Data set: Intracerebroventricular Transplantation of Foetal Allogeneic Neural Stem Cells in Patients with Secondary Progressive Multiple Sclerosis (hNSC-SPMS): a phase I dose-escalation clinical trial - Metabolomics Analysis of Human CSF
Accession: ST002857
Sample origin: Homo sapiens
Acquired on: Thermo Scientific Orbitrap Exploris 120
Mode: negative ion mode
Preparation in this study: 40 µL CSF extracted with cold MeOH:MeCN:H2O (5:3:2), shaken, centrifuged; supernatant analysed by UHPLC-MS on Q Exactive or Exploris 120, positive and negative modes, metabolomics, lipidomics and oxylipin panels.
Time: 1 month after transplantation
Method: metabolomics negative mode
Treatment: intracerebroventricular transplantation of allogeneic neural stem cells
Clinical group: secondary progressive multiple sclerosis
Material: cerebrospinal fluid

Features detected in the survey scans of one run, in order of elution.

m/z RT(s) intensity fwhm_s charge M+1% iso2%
136.8631 112 9.5e4 3 - - -
445.1380 112 9.0e4 6 - - -
286.0826 112 5.4e5 6 - - -
201.1496 112 3.1e5 2 - - -
353.0316 112 2.2e5 4 - - -
267.0725 112 1.7e5 6 - - -
155.0714 112 1.1e5 10 - - -
375.2753 112 7.1e4 6 - - -
291.1450 112 6.7e4 4 - - -
283.1188 112 6.5e4 5 - - -
221.0671 113 8.7e5 6 - - -
149.0096 113 4.2e5 1 - - -
276.0538 113 3.6e5 6 - - -
182.0354 113 2.3e5 1 - - -
310.1637 113 1.9e5 1 - - -
279.0482 113 1.1e5 4 - - -
257.1758 113 7.4e4 5 - - -
249.1166 113 6.7e4 1 - - -
223.0640 113 6.7e4 4 - - -
443.1415 113 5.3e5 6 - - -
121.0295 113 3.0e5 4 - - -
324.1793 113 1.3e5 1 - - -
403.2337 113 9.8e4 1 - - -
264.1581 113 7.0e4 1 - - -
129.0921 113 8.4e5 1 - - -
339.0028 113 3.5e5 5 1 25 12
302.0733 113 3.0e5 7 - - -
281.0882 113 1.6e5 7 - - -
507.1216 113 1.6e5 16 1 36 -
283.1552 113 1.4e5 1 - - -
141.0921 113 1.3e5 1 - - -
136.8630 113 1.3e5 2 - - -
482.2611 113 1.2e5 1 - - -
338.0602 113 1.1e5 9 - - -
222.0666 113 1.1e5 5 - - -
327.1636 113 1.1e5 2 - - -
223.0202 113 9.7e4 5 - - -
237.1167 113 9.4e4 1 - - -
523.1343 113 7.0e4 2 - - -
300.0983 114 7.6e5 6 1 24 7
225.0076 114 6.5e5 1 - - -
297.0751 114 5.7e5 1 - - -
262.0979 114 3.4e5 1 - - -
253.1445 114 3.2e5 2 - - -
321.0807 114 2.7e5 5 - - -
329.1095 114 7.1e4 5 - - -
222.0703 114 6.9e4 5 - - -
117.9287 114 5.5e5 6 - - -
225.1496 114 3.0e5 1 - - -
320.1902 114 2.0e5 1 - - -
102.9568 114 1.9e5 11 - - -
587.3073 114 1.2e5 1 1 27 -
209.1547 114 9.4e4 1 - - -
342.0006 114 7.5e4 2 - - -
243.1602 114 3.0e5 1 - - -
118.0299 114 9.3e4 1 - - -
118.0159 114 8.2e4 4 - - -
233.0462 114 8.2e4 2 - - -
199.1340 114 2.7e5 5 - - -
136.0166 114 2.1e5 1 - - -
160.9355 114 1.7e5 15 - - -
159.9392 114 7.1e4 6 - - -
317.1607 114 6.9e4 5 - - -
142.0203 115 2.6e5 22 - - -
92.9280 115 1.6e5 5 - - -
267.1239 115 1.5e5 1 - - -
116.9725 115 1.5e5 8 - - -
297.0653 115 1.1e5 7 - - -
112.9880 115 6.7e4 3 - - -
68.9958 115 6.6e4 6 - - -
182.9886 115 3.1e5 2 - - -
194.9058 115 2.0e5 8 - - -
135.0452 115 2.8e5 4 - - -
373.0451 115 2.3e5 1 - - -
289.0413 115 2.1e5 2 - - -
283.1374 115 1.2e5 1 - - -
129.9758 115 7.1e4 1 - - -
167.0714 115 6.9e4 7 - - -
329.1607 115 6.8e4 6 - - -
314.0827 115 6.6e4 5 - - -
279.0127 115 9.6e5 1 - - -
301.0057 115 7.7e5 1 - - -
278.0151 115 3.0e5 2 - - -
288.0437 115 2.8e5 2 - - -
302.0051 115 1.9e5 2 - - -
375.0244 115 1.2e5 2 - - -
208.1092 115 9.1e4 4 - - -
142.9752 115 6.6e4 6 - - -
329.1970 116 2.7e5 3 - - -
355.0107 116 2.1e5 2 - - -
300.0301 116 1.3e5 2 - - -
94.9251 116 1.3e5 5 - - -
160.0377 116 1.2e5 14 - - -
371.0840 116 9.5e4 12 - - -
181.0870 116 8.6e4 6 - - -
113.0608 116 7.4e4 6 - - -
150.0091 116 1.4e6 1 - - -
151.0064 116 9.5e5 1 - - -
300.0256 116 7.2e5 2 - - -
91.0220 116 5.3e5 2 - - -
212.0459 116 4.9e5 1 - - -
353.0136 116 4.2e5 2 - - -
235.1191 116 3.5e5 1 - - -
309.1381 116 3.1e5 1 - - -
281.9795 116 2.3e5 1 - - -
169.0345 116 2.2e5 1 - - -
74.9908 116 2.2e5 1 - - -
345.0498 116 1.9e5 9 - - -
238.0980 116 1.5e5 9 - - -
201.0176 116 1.5e5 1 - - -
147.9589 116 1.2e5 78 - - -
317.0371 116 1.2e5 3 - - -
74.9900 116 1.1e5 2 - - -
209.0044 116 9.6e4 6 - - -
99.0452 116 7.2e4 8 - - -
297.0751 116 1.0e6 1 - - -
262.0979 116 8.0e5 1 - - -
136.8632 116 4.0e5 2 - - -
146.9660 116 1.9e5 12 - - -
193.0870 116 1.7e5 1 - - -
308.1031 116 1.4e5 2 - - -
522.1375 116 1.1e5 4 - - -
445.0848 116 1.1e5 2 - - -
171.1391 116 1.0e5 19 - - -
315.1450 116 1.0e5 6 - - -
118.9695 116 9.5e4 4 - - -
361.1503 116 8.6e4 2 - - -
111.0452 116 8.1e4 1 - - -
117.0557 116 6.7e4 4 - - -
237.0620 117 3.9e5 1 - - -
601.3230 117 3.7e5 1 1 30 -
177.0407 117 2.3e5 1 - - -
313.1145 117 2.2e5 10 - - -
169.0870 117 1.9e5 2 - - -
375.1659 117 1.8e5 2 - - -
167.0201 117 1.7e5 2 - - -
358.9935 117 1.2e5 2 - - -
335.0213 117 1.0e5 4 - - -
215.0328 117 9.5e4 11 - - -
641.0906 117 9.1e4 10 - - -
135.0425 117 8.7e4 6 - - -
282.9946 117 8.6e4 2 - - -
291.0158 117 9.0e5 1 - - -
301.0057 117 7.1e5 1 - - -
181.0358 117 6.7e5 1 - - -
301.0233 117 6.0e5 2 - - -
447.0641 117 5.4e5 1 - - -
227.0413 117 3.5e5 1 - - -
144.0455 117 3.2e5 2 - - -
227.0219 117 3.0e5 2 - - -
295.0859 117 2.5e5 5 - - -
245.0326 117 8.9e4 2 - - -
143.1078 117 9.8e5 1 - - -
80.9169 117 5.3e5 12 - - -
138.0197 117 2.7e5 1 - - -
93.0207 117 2.2e5 8 - - -
271.1551 117 1.2e5 2 - - -
275.0721 117 8.5e4 3 - - -
163.8403 117 7.6e4 4 - - -
236.9769 117 7.1e4 2 - - -
89.9410 117 6.9e4 6 - - -
168.0302 117 4.9e5 1 - - -
78.9189 117 4.6e5 6 - - -
182.9886 117 1.7e5 2 - - -
594.1231 117 8.3e4 2 - - -
401.2181 117 8.0e4 4 - - -
161.1003 118 9.5e5 10 - - -
359.0655 118 4.0e5 9 - - -
323.1686 118 1.4e5 2 - - -
163.0401 118 7.9e4 11 - - -
113.0244 118 7.1e4 9 - - -
253.0933 118 2.7e5 10 - - -
235.0647 118 1.5e5 1 - - -
256.1919 118 1.2e5 1 - - -
208.1092 118 1.1e5 6 - - -
301.0601 118 1.3e6 1 - - -
369.1272 118 2.9e5 1 - - -
91.0220 118 2.0e5 2 - - -
273.0751 118 1.0e5 5 - - -
279.1636 118 1.2e6 1 1 16 -
393.1716 118 3.4e5 1 - - -
150.9888 118 3.0e5 1 - - -
379.1561 118 3.0e5 1 - - -
226.9868 118 2.9e5 1 - - -
329.2335 118 1.6e5 2 - - -
83.0251 118 1.1e5 5 - - -
171.8317 118 9.2e4 3 - - -
212.1292 118 6.8e4 1 - - -
395.1509 118 6.6e4 1 - - -
237.0984 119 1.1e6 10 1 11 6
299.0265 119 9.2e5 1 - - -
283.1039 119 3.7e5 10 - - -
312.7311 119 2.6e5 5 - - -
314.7290 119 2.0e5 5 - - -
151.0401 119 2.0e5 1 - - -
300.0255 119 1.6e5 1 - - -
142.9752 119 7.6e4 6 - - -
297.2071 119 7.5e4 1 - - -
307.1552 119 6.7e4 2 - - -
305.2156 119 9.3e5 1 1 16 -
199.1339 119 2.9e5 2 - - -
127.8973 119 1.2e5 12 - - -
253.0753 119 1.7e5 2 - - -
223.0202 119 1.0e5 4 - - -
162.1037 119 8.2e4 6 - - -
277.1805 119 6.6e4 1 - - -
225.7958 119 1.0e6 7 - - -
257.1758 119 3.2e5 3 - - -
227.7936 119 2.8e5 6 - - -
103.9567 119 1.8e5 7 - - -
269.1759 119 9.8e4 4 - - -
337.1846 119 9.7e4 2 - - -
138.0197 119 7.6e4 1 - - -
303.1814 119 7.6e4 4 - - -
156.0666 119 7.0e4 2 - - -
199.1340 120 5.5e5 2 1 13 -
335.1900 120 5.0e5 1 - - -
180.9567 120 4.5e5 4 - - -
150.0019 120 4.1e5 2 - - -
149.9447 120 2.5e5 10 - - -
383.1428 120 2.2e5 2 - - -
443.0657 120 1.8e5 1 - - -
593.1225 120 1.3e5 14 - - -
239.0233 120 1.2e5 1 - - -
332.1740 120 9.7e4 2 - - -
271.1915 120 7.0e4 2 - - -
397.2265 120 1.1e6 1 - - -
207.1058 120 9.6e5 12 - - -
125.9004 120 3.6e5 9 - - -
407.1873 120 2.9e5 2 1 21 -
228.9905 120 1.1e5 10 - - -
171.8317 120 9.6e4 2 - - -
138.9651 120 8.6e4 9 - - -
223.1183 120 4.9e5 11 1 13 -
323.1900 120 3.7e5 1 - - -
168.0302 120 2.5e5 1 - - -
157.1234 120 2.0e5 22 - - -
179.0731 120 2.0e5 2 - - -
216.8303 120 1.5e5 5 - - -
105.9549 120 9.8e4 5 - - -
114.9363 120 8.8e4 6 - - -
316.7266 120 7.9e4 6 - - -
161.0458 121 7.2e5 2 - - -
222.1211 121 7.1e5 11 - - -
178.0769 121 6.4e5 1 - - -
261.0984 121 5.2e5 1 - - -
441.2529 121 5.0e5 1 - - -
147.9465 121 5.0e5 10 - - -
136.8632 121 4.6e5 4 - - -
91.0220 121 2.8e5 3 - - -
321.1195 121 2.7e5 2 - - -
521.1372 121 2.3e5 21 - - -
125.8991 121 2.0e5 10 - - -
415.2338 121 2.0e5 2 - - -
269.8894 121 1.7e5 9 - - -
238.8775 121 1.4e5 4 - - -
291.1601 121 1.3e5 2 - - -
223.0822 121 1.2e5 13 - - -
269.2122 121 1.1e5 12 - - -
307.1039 121 9.3e4 1 - - -
211.1273 121 9.2e4 6 - - -
158.9104 121 8.9e4 2 - - -
253.1445 121 7.1e4 2 - - -
187.8395 121 6.6e4 5 - - -
318.0361 121 8.9e5 1 - - -
355.0107 121 8.3e5 1 - - -
275.1141 121 6.5e5 2 - - -
319.0340 121 6.0e5 1 - - -
360.1023 121 5.4e5 1 - - -
212.8347 121 4.0e5 6 - - -
380.0325 121 3.9e5 1 - - -
214.8329 121 3.9e5 5 - - -
364.0414 121 3.7e5 1 - - -
354.0126 121 3.6e5 1 - - -
365.0393 121 3.1e5 1 - - -
485.2802 121 2.3e5 1 - - -
310.7333 121 1.9e5 5 - - -
431.0321 121 1.1e5 2 - - -
227.2017 121 1.1e5 9 - - -
211.1339 121 9.9e4 3 - - -
387.2020 121 6.6e4 2 - - -
301.0058 121 1.4e6 1 - - -
302.0050 121 3.3e5 1 - - -
403.1969 121 2.8e5 2 - - -
409.2361 121 2.7e5 1 - - -
303.0025 121 1.9e5 1 - - -
722.3524 121 1.6e5 1 3 123 -
236.8792 121 1.5e5 5 - - -
66.0098 121 1.1e5 77 - - -
368.2187 121 1.1e5 3 - - -
389.1816 121 1.1e5 2 - - -
73.0295 121 1.0e5 11 - - -
367.0294 121 8.0e4 2 - - -
111.0452 121 7.3e4 2 - - -
343.2125 121 1.2e6 2 1 20 -
708.3486 121 5.4e5 1 3 141 -
329.2882 121 3.5e5 7 1 34 -
179.9858 121 3.3e5 1 - - -
445.2960 121 3.1e5 1 - - -
463.1127 121 1.6e5 10 - - -
397.1583 121 1.5e5 1 - - -
313.0420 121 1.4e5 4 - - -
221.1546 121 1.1e5 1 - - -
358.9933 121 1.1e5 2 - - -
653.3010 121 9.5e4 1 - - -
185.1547 121 7.3e4 7 - - -
307.1946 122 4.7e5 3 1 17 -
237.0440 122 4.6e5 2 - - -
156.9909 122 1.8e5 15 - - -
136.9669 122 1.7e5 9 - - -
152.0353 122 1.3e5 2 - - -
479.1179 122 8.9e4 5 - - -
371.0939 122 8.2e4 1 - - -
337.2056 122 1.1e6 1 - - -
300.0256 122 5.5e5 2 - - -
366.2218 122 5.1e5 5 - - -
335.1173 122 2.9e5 2 - - -
259.1190 122 2.7e5 1 - - -
309.1706 122 9.9e4 1 - - -
449.0433 122 7.9e4 2 - - -
270.2075 122 5.4e5 1 - - -
316.0745 122 3.5e5 1 - - -
285.1707 122 2.9e5 2 - - -
120.0316 122 2.7e5 20 - - -
167.0201 122 1.7e5 1 - - -
917.9808 122 1.3e5 3 - - -
821.6105 122 1.0e5 6 - - -
792.5758 122 8.1e4 5 - - -
455.2679 122 6.9e4 1 - - -
718.0267 122 6.9e4 2 - - -
219.0877 122 6.8e4 6 - - -
374.0440 122 8.1e5 2 1 12 11
375.0420 122 6.6e5 2 1 14 -
277.1445 122 5.0e5 1 - - -
427.0324 122 4.1e5 2 1 26 49
311.1173 122 2.7e5 9 - - -
462.1157 122 2.2e5 18 - - -
391.0558 122 1.5e5 2 - - -
433.0121 122 1.3e5 2 - - -
68.9958 122 1.2e5 2 - - -
454.0516 122 1.0e5 3 - - -
669.1746 122 8.6e4 6 - - -
375.2571 122 8.5e4 2 - - -
857.6746 122 8.0e4 7 - - -
104.9539 122 7.8e4 3 - - -
417.2106 123 6.9e5 1 1 25 -
180.9568 123 4.6e5 6 - - -
429.1801 123 3.6e5 7 1 16 -
158.0612 123 3.2e5 1 - - -
175.0764 123 2.0e5 3 - - -
171.8318 123 1.1e5 2 - - -
226.8012 123 9.3e4 6 - - -
307.2007 123 8.9e4 6 - - -
445.1384 123 8.7e4 9 - - -
405.2676 123 7.5e4 5 - - -
183.1026 123 6.7e4 2 - - -
270.0785 123 3.5e5 1 - - -
243.1602 123 1.6e5 1 - - -
342.1776 123 6.7e4 4 - - -
810.5289 123 6.5e4 3 - - -
275.1140 123 1.2e6 2 1 10 -
163.0765 123 1.0e6 1 1 11 -
215.1653 123 7.8e5 1 - - -
134.8661 123 6.2e5 11 - - -
317.0726 123 3.1e5 1 - - -
283.0494 123 2.2e5 1 - - -
366.2685 123 2.1e5 6 - - -
118.9269 123 1.8e5 15 - - -
870.6786 123 1.6e5 7 - - -
333.1016 123 1.5e5 1 - - -
191.0714 123 1.4e5 3 - - -
241.0025 123 9.7e4 1 - - -
158.9097 123 7.9e4 5 - - -
255.0546 124 1.4e6 1 - - -
357.0138 124 6.1e5 1 - - -
136.8632 124 5.7e5 4 - - -
227.1653 124 3.2e5 1 - - -
335.1352 124 2.9e5 1 - - -
182.9549 124 2.2e5 10 - - -
358.0128 124 2.1e5 2 - - -
847.6261 124 2.0e5 6 1 53 -
411.0013 124 1.7e5 2 - - -
155.0018 124 1.7e5 30 - - -
843.6595 124 1.6e5 6 - - -
171.8316 124 1.5e5 2 - - -
265.0933 124 1.1e5 1 - - -
227.0220 124 1.1e5 3 - - -
359.0107 124 9.5e4 2 - - -
242.0384 124 9.5e4 2 - - -
276.1134 124 8.2e4 2 - - -
855.6598 124 7.8e4 5 - - -
433.1518 124 7.2e4 4 - - -
187.0976 124 7.1e4 3 - - -
169.8337 124 3.5e5 6 - - -
226.0248 124 3.1e5 1 - - -
469.2827 124 2.7e5 4 1 34 -
177.0557 124 2.5e5 2 - - -
329.2334 124 1.7e5 1 - - -
525.2011 124 1.6e5 5 - - -
256.8463 124 1.2e5 4 - - -
